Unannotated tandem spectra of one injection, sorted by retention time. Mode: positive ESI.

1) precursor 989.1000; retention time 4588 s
moz 106.914 | relInt 55; moz 112.858 | relInt 42; moz 136.070 | relInt 41; moz 196.050 | relInt 45; moz 230.908 | relInt 40; moz 257.204 | relInt 39; moz 300.326 | relInt 100; moz 356.386 | relInt 61; moz 970.063 | relInt 60; moz 971.062 | relInt 86

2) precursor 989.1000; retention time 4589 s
moz 663.001 | relInt 4; moz 892.315 | relInt 5; moz 929.181 | relInt 4; moz 930.282 | relInt 5; moz 931.204 | relInt 6; moz 932.484 | relInt 3; moz 970.544 | relInt 29; moz 971.460 | relInt 47; moz 972.316 | relInt 100; moz 980.189 | relInt 3

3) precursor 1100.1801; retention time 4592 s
moz 184.073 | relInt 87; moz 217.121 | relInt 100; moz 273.270 | relInt 53; moz 310.091 | relInt 43; moz 595.659 | relInt 47; moz 595.711 | relInt 45; moz 802.232 | relInt 45; moz 850.772 | relInt 44; moz 913.761 | relInt 56; moz 1082.174 | relInt 77

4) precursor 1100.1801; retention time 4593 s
moz 606.982 | relInt 15; moz 793.491 | relInt 9; moz 987.592 | relInt 9; moz 1040.323 | relInt 13; moz 1044.543 | relInt 9; moz 1064.612 | relInt 12; moz 1065.489 | relInt 37; moz 1081.546 | relInt 44; moz 1082.534 | relInt 72; moz 1083.571 | relInt 100

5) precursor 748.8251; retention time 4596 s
moz 184.082 | relInt 10; moz 301.096 | relInt 77; moz 408.702 | relInt 10; moz 576.793 | relInt 11; moz 607.767 | relInt 18; moz 619.007 | relInt 15; moz 661.074 | relInt 27; moz 705.681 | relInt 21; moz 730.960 | relInt 100; moz 731.979 | relInt 41

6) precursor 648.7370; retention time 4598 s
moz 340.394 | relInt 1; moz 648.736 | relInt 100

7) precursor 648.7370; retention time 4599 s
moz 648.113 | relInt 66; moz 648.987 | relInt 100

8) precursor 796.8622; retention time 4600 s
moz 132.138 | relInt 1; moz 184.074 | relInt 1; moz 664.732 | relInt 1; moz 665.736 | relInt 8; moz 796.863 | relInt 100

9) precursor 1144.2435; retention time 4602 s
moz 127.083 | relInt 83; moz 260.067 | relInt 81; moz 287.169 | relInt 85; moz 304.315 | relInt 80; moz 325.794 | relInt 79; moz 401.656 | relInt 85; moz 644.467 | relInt 88; moz 913.678 | relInt 83; moz 1005.257 | relInt 100; moz 1078.274 | relInt 88

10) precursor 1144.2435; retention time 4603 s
moz 864.965 | relInt 6; moz 893.237 | relInt 9; moz 1030.335 | relInt 7; moz 1060.977 | relInt 6; moz 1084.878 | relInt 12; moz 1087.511 | relInt 8; moz 1089.458 | relInt 26; moz 1127.458 | relInt 100; moz 1128.392 | relInt 8; moz 1136.532 | relInt 12

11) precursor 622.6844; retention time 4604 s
moz 604.936 | relInt 100; moz 605.868 | relInt 5

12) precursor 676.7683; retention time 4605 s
moz 675.756 | relInt 18; moz 676.431 | relInt 1; moz 676.483 | relInt 1; moz 676.537 | relInt 1; moz 676.587 | relInt 1; moz 676.769 | relInt 100; moz 676.971 | relInt 1; moz 677.012 | relInt 1; moz 677.071 | relInt 1; moz 677.120 | relInt 1

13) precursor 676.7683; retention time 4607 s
moz 658.794 | relInt 100; moz 659.794 | relInt 67

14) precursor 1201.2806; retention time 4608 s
moz 945.379 | relInt 11; moz 960.284 | relInt 8; moz 1138.592 | relInt 9; moz 1141.514 | relInt 9; moz 1145.392 | relInt 35; moz 1157.447 | relInt 9; moz 1166.510 | relInt 9; moz 1182.713 | relInt 16; moz 1183.552 | relInt 100; moz 1184.534 | relInt 20

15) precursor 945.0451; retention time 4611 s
moz 356.435 | relInt 3; moz 604.872 | relInt 2; moz 884.104 | relInt 2; moz 884.890 | relInt 3; moz 901.278 | relInt 2; moz 915.339 | relInt 6; moz 926.484 | relInt 8; moz 927.305 | relInt 45; moz 928.267 | relInt 100

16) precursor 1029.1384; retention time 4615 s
moz 796.044 | relInt 26; moz 969.417 | relInt 8; moz 971.375 | relInt 12; moz 973.239 | relInt 7; moz 986.503 | relInt 7; moz 993.292 | relInt 10; moz 997.330 | relInt 9; moz 999.316 | relInt 16; moz 1011.265 | relInt 100; moz 1012.377 | relInt 80

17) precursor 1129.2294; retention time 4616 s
moz 550.894 | relInt 30; moz 635.132 | relInt 15; moz 943.312 | relInt 12; moz 1041.733 | relInt 13; moz 1069.209 | relInt 29; moz 1073.453 | relInt 24; moz 1099.329 | relInt 17; moz 1111.544 | relInt 100; moz 1114.457 | relInt 12; moz 1120.724 | relInt 14

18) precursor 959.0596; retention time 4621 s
moz 647.006 | relInt 14; moz 648.011 | relInt 8; moz 873.862 | relInt 6; moz 899.080 | relInt 7; moz 913.303 | relInt 4; moz 924.290 | relInt 4; moz 929.340 | relInt 4; moz 940.678 | relInt 17; moz 941.373 | relInt 59; moz 942.327 | relInt 100

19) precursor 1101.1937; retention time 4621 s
moz 106.913 | relInt 13; moz 153.013 | relInt 9; moz 157.816 | relInt 9; moz 173.096 | relInt 22; moz 201.127 | relInt 100; moz 336.973 | relInt 9; moz 345.148 | relInt 10; moz 409.315 | relInt 9; moz 527.210 | relInt 10; moz 662.658 | relInt 9

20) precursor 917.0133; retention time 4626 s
moz 282.315 | relInt 7; moz 296.331 | relInt 16; moz 300.326 | relInt 51; moz 328.357 | relInt 5; moz 338.378 | relInt 17; moz 352.393 | relInt 31; moz 356.388 | relInt 100; moz 357.391 | relInt 3; moz 899.002 | relInt 13; moz 917.015 | relInt 50

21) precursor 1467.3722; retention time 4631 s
moz 608.949 | relInt 15; moz 861.374 | relInt 21; moz 863.141 | relInt 17; moz 875.785 | relInt 18; moz 906.114 | relInt 21; moz 907.126 | relInt 19; moz 917.311 | relInt 48; moz 1449.878 | relInt 23; moz 1450.838 | relInt 35; moz 1451.809 | relInt 100

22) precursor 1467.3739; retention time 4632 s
moz 863.113 | relInt 10; moz 864.136 | relInt 11; moz 891.169 | relInt 16; moz 905.115 | relInt 25; moz 906.062 | relInt 63; moz 907.158 | relInt 33; moz 1407.906 | relInt 8; moz 1430.733 | relInt 12; moz 1449.158 | relInt 25; moz 1450.668 | relInt 100

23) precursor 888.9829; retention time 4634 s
moz 272.295 | relInt 2; moz 296.331 | relInt 2; moz 300.326 | relInt 9; moz 324.362 | relInt 2; moz 328.357 | relInt 9; moz 338.378 | relInt 2; moz 352.393 | relInt 4; moz 356.388 | relInt 14; moz 870.971 | relInt 4; moz 888.982 | relInt 100

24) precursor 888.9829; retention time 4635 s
moz 870.294 | relInt 8; moz 871.291 | relInt 100; moz 872.293 | relInt 37

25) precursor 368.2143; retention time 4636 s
moz 265.323 | relInt 22; moz 289.687 | relInt 28; moz 308.159 | relInt 50; moz 308.849 | relInt 28; moz 310.331 | relInt 100; moz 311.307 | relInt 40; moz 322.665 | relInt 64; moz 323.658 | relInt 61; moz 325.296 | relInt 37; moz 360.335 | relInt 20

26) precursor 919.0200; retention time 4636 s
moz 296.331 | relInt 7; moz 300.326 | relInt 30; moz 301.330 | relInt 17; moz 338.378 | relInt 6; moz 352.394 | relInt 12; moz 353.398 | relInt 9; moz 356.389 | relInt 54; moz 357.392 | relInt 39; moz 900.008 | relInt 12; moz 919.022 | relInt 100

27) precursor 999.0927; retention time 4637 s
moz 105.053 | relInt 2; moz 106.955 | relInt 2; moz 111.066 | relInt 2; moz 114.091 | relInt 2; moz 122.062 | relInt 2; moz 184.074 | relInt 3; moz 613.504 | relInt 2; moz 793.365 | relInt 2; moz 981.101 | relInt 2; moz 999.095 | relInt 100

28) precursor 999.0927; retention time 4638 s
moz 939.380 | relInt 9; moz 940.106 | relInt 7; moz 941.105 | relInt 10; moz 942.350 | relInt 10; moz 962.955 | relInt 6; moz 963.844 | relInt 10; moz 964.478 | relInt 20; moz 969.396 | relInt 7; moz 981.357 | relInt 100; moz 982.393 | relInt 61

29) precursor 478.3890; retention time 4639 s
moz 280.289 | relInt 8; moz 362.337 | relInt 8; moz 419.650 | relInt 19; moz 420.511 | relInt 23; moz 421.424 | relInt 10; moz 433.651 | relInt 11; moz 459.678 | relInt 26; moz 460.545 | relInt 100; moz 461.551 | relInt 55; moz 462.560 | relInt 12

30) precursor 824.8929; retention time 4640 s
moz 823.882 | relInt 19; moz 824.355 | relInt 1; moz 824.497 | relInt 1; moz 824.567 | relInt 1; moz 824.640 | relInt 1; moz 824.893 | relInt 100; moz 825.142 | relInt 1; moz 825.213 | relInt 1; moz 825.284 | relInt 1; moz 825.356 | relInt 1

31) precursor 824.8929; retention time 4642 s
moz 551.760 | relInt 77; moz 694.073 | relInt 100

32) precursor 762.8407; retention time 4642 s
moz 100.112 | relInt 2; moz 184.073 | relInt 80; moz 185.077 | relInt 14; moz 186.077 | relInt 5; moz 338.377 | relInt 3; moz 356.388 | relInt 100; moz 506.566 | relInt 3; moz 744.834 | relInt 2; moz 762.843 | relInt 67

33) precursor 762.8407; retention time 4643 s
moz 184.089 | relInt 81; moz 185.073 | relInt 17; moz 357.346 | relInt 75; moz 358.194 | relInt 11; moz 506.748 | relInt 10; moz 577.708 | relInt 31; moz 702.913 | relInt 12; moz 704.675 | relInt 11; moz 744.913 | relInt 100; moz 745.911 | relInt 70

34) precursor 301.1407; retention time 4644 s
moz 150.155 | relInt 33; moz 161.941 | relInt 74; moz 205.759 | relInt 30; moz 215.137 | relInt 51; moz 227.200 | relInt 100; moz 232.936 | relInt 24; moz 235.730 | relInt 29; moz 259.305 | relInt 25; moz 265.286 | relInt 68; moz 285.192 | relInt 32

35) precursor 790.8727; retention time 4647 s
moz 184.204 | relInt 4; moz 301.066 | relInt 25; moz 534.809 | relInt 4; moz 554.920 | relInt 4; moz 591.667 | relInt 3; moz 605.792 | relInt 100; moz 663.433 | relInt 2; moz 772.119 | relInt 5; moz 773.059 | relInt 38; moz 773.993 | relInt 36

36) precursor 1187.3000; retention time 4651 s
moz 142.867 | relInt 77; moz 270.990 | relInt 70; moz 363.668 | relInt 71; moz 420.909 | relInt 67; moz 560.112 | relInt 84; moz 607.649 | relInt 100; moz 677.915 | relInt 86; moz 700.083 | relInt 76; moz 803.723 | relInt 77; moz 932.399 | relInt 71

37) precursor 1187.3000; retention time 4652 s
moz 610.000 | relInt 7; moz 909.068 | relInt 7; moz 915.439 | relInt 8; moz 922.321 | relInt 7; moz 1088.744 | relInt 11; moz 1129.500 | relInt 8; moz 1131.359 | relInt 8; moz 1152.908 | relInt 13; moz 1169.606 | relInt 100; moz 1170.210 | relInt 14

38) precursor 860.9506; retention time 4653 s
moz 184.073 | relInt 1; moz 282.315 | relInt 2; moz 296.331 | relInt 5; moz 300.326 | relInt 21; moz 328.358 | relInt 2; moz 338.378 | relInt 1; moz 352.393 | relInt 3; moz 356.388 | relInt 12; moz 842.941 | relInt 5; moz 860.951 | relInt 100

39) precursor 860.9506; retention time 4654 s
moz 773.849 | relInt 9; moz 842.392 | relInt 7; moz 843.331 | relInt 100; moz 844.246 | relInt 41

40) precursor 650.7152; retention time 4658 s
moz 326.650 | relInt 5; moz 589.986 | relInt 4; moz 590.985 | relInt 8; moz 592.468 | relInt 4; moz 632.958 | relInt 100; moz 633.953 | relInt 20

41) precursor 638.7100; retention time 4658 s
moz 324.362 | relInt 26; moz 325.366 | relInt 32; moz 326.369 | relInt 5; moz 352.394 | relInt 22; moz 353.397 | relInt 34; moz 354.400 | relInt 6; moz 357.392 | relInt 4; moz 619.695 | relInt 36; moz 620.698 | relInt 15; moz 638.709 | relInt 100

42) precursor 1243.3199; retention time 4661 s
moz 638.873 | relInt 32; moz 666.845 | relInt 30; moz 680.890 | relInt 38; moz 681.879 | relInt 58; moz 694.846 | relInt 34; moz 821.310 | relInt 25; moz 1186.295 | relInt 29; moz 1208.229 | relInt 40; moz 1225.376 | relInt 100; moz 1226.492 | relInt 32

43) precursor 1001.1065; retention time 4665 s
moz 106.909 | relInt 3; moz 140.144 | relInt 7; moz 169.169 | relInt 4; moz 184.073 | relInt 9; moz 298.310 | relInt 8; moz 442.154 | relInt 3; moz 549.951 | relInt 3; moz 886.096 | relInt 3; moz 983.085 | relInt 5; moz 1001.096 | relInt 100

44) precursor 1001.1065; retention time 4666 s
moz 927.015 | relInt 12; moz 941.836 | relInt 39; moz 943.112 | relInt 13; moz 944.517 | relInt 15; moz 961.878 | relInt 11; moz 966.233 | relInt 11; moz 971.435 | relInt 16; moz 983.279 | relInt 100; moz 984.330 | relInt 67; moz 985.144 | relInt 18

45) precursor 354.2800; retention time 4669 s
moz 103.126 | relInt 100; moz 175.198 | relInt 70; moz 175.998 | relInt 2; moz 295.335 | relInt 2; moz 335.689 | relInt 2; moz 336.651 | relInt 21

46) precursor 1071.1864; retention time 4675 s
moz 160.169 | relInt 2; moz 184.072 | relInt 6; moz 187.927 | relInt 3; moz 298.201 | relInt 3; moz 609.177 | relInt 3; moz 754.523 | relInt 2; moz 831.048 | relInt 2; moz 884.327 | relInt 3; moz 1053.176 | relInt 5; moz 1071.175 | relInt 100

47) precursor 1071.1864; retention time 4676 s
moz 484.715 | relInt 9; moz 788.180 | relInt 8; moz 921.522 | relInt 9; moz 986.522 | relInt 14; moz 1011.078 | relInt 31; moz 1021.538 | relInt 8; moz 1024.530 | relInt 8; moz 1035.805 | relInt 18; moz 1053.432 | relInt 99; moz 1054.373 | relInt 100

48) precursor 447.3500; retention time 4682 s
moz 141.155 | relInt 57; moz 235.219 | relInt 6; moz 289.286 | relInt 100; moz 307.289 | relInt 39; moz 362.288 | relInt 3; moz 387.314 | relInt 10; moz 389.366 | relInt 9; moz 411.813 | relInt 4; moz 430.483 | relInt 8; moz 431.235 | relInt 39

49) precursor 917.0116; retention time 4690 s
moz 282.314 | relInt 1; moz 296.331 | relInt 3; moz 300.326 | relInt 12; moz 328.357 | relInt 1; moz 338.378 | relInt 3; moz 352.393 | relInt 6; moz 356.388 | relInt 26; moz 829.567 | relInt 1; moz 899.002 | relInt 5; moz 917.014 | relInt 100

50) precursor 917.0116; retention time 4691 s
moz 829.923 | relInt 11; moz 899.342 | relInt 100; moz 900.298 | relInt 76

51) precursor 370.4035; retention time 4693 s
moz 109.101 | relInt 1; moz 352.393 | relInt 18; moz 370.404 | relInt 100

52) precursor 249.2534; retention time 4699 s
moz 132.131 | relInt 100; moz 231.213 | relInt 5

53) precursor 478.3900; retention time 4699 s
moz 102.128 | relInt 8; moz 263.901 | relInt 4; moz 281.911 | relInt 3; moz 304.904 | relInt 18; moz 322.915 | relInt 38; moz 359.843 | relInt 6; moz 360.839 | relInt 31; moz 418.856 | relInt 31; moz 419.853 | relInt 100; moz 437.864 | relInt 3

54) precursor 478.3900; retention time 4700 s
moz 360.960 | relInt 13; moz 418.265 | relInt 24; moz 419.142 | relInt 33; moz 420.290 | relInt 25; moz 421.458 | relInt 15; moz 433.432 | relInt 22; moz 442.492 | relInt 16; moz 459.556 | relInt 17; moz 460.537 | relInt 100; moz 461.545 | relInt 47

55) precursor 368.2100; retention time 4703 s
moz 135.170 | relInt 7; moz 139.062 | relInt 5; moz 166.135 | relInt 5; moz 268.281 | relInt 7; moz 310.362 | relInt 25; moz 326.304 | relInt 6; moz 339.185 | relInt 6; moz 349.656 | relInt 17; moz 350.428 | relInt 100; moz 351.332 | relInt 46

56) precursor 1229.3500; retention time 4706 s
moz 653.710 | relInt 18; moz 823.098 | relInt 20; moz 867.312 | relInt 21; moz 1169.301 | relInt 68; moz 1171.440 | relInt 55; moz 1174.481 | relInt 40; moz 1183.508 | relInt 21; moz 1194.809 | relInt 32; moz 1211.488 | relInt 100; moz 1212.205 | relInt 22

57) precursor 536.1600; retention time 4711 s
moz 149.045 | relInt 35; moz 167.055 | relInt 15; moz 281.051 | relInt 53; moz 299.062 | relInt 100; moz 320.920 | relInt 12; moz 344.976 | relInt 12; moz 359.029 | relInt 14; moz 415.037 | relInt 53; moz 417.857 | relInt 36; moz 476.870 | relInt 89

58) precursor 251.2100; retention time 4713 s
moz 139.143 | relInt 11; moz 153.191 | relInt 14; moz 154.199 | relInt 100; moz 193.200 | relInt 11; moz 194.199 | relInt 26; moz 195.148 | relInt 4; moz 205.238 | relInt 5; moz 209.262 | relInt 7; moz 233.282 | relInt 44; moz 234.239 | relInt 17

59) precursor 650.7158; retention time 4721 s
moz 565.418 | relInt 4; moz 590.902 | relInt 5; moz 594.574 | relInt 5; moz 632.922 | relInt 100; moz 633.825 | relInt 17

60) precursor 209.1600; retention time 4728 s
moz 126.909 | relInt 2; moz 149.173 | relInt 40; moz 153.192 | relInt 3; moz 191.205 | relInt 100

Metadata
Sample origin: Homo sapiens
Instrument: LTQ Orbitrap Velos
Sample: material: primary human airway epithelial cells; method: lipidomics LC-MS/MS positive mode, HSS T3 column, LTQ Orbitrap Velos; time: 36 h; treatment: icMERS-CoV infection
Title: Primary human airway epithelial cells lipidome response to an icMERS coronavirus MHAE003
